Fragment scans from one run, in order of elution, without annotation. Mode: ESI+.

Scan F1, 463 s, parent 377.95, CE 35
(310.02,1000); (309.18,198); (310.95,132); (308.03,124)

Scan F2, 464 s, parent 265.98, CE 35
(249.02,1000); (169.99,105)

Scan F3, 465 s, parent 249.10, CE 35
(173.00,1000); (114.97,295); (117.12,112); (175.00,74); (231.01,66); (101.01,54); (174.02,53); (153.96,48); (207.86,42)

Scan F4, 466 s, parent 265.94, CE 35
(249.04,1000); (170.08,110); (213.10,35)

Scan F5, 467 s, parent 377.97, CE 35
(310.03,1000); (309.17,207); (311.02,106); (308.12,76)

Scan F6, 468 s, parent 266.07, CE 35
(249.07,1000); (170.09,116); (213.07,49); (192.09,33)

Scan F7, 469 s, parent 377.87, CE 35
(310.00,1000); (308.02,519); (309.21,235); (310.96,111)

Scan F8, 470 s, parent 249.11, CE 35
(172.96,1000); (115.02,317); (117.03,127); (174.10,64); (175.11,59); (231.23,48); (207.96,43); (100.94,38)

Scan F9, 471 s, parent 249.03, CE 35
(172.98,1000); (115.02,325); (117.07,115); (101.07,71); (175.11,62); (231.05,52)

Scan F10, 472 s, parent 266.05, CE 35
(249.06,1000); (170.10,61); (213.11,36)

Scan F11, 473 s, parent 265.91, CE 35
(249.12,1000); (169.97,57); (213.06,44)

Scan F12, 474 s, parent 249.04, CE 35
(172.98,1000); (115.10,353); (117.08,130); (175.01,96); (100.93,59); (230.97,48); (174.06,41); (154.10,41); (114.49,38)

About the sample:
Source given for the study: Lotus japonicus
Instrument: LTQ-FT (Thermo Fisher Scientific)
Sample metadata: organism: Lotus japonicus; tissue: leaf; ecotype: B-129
Data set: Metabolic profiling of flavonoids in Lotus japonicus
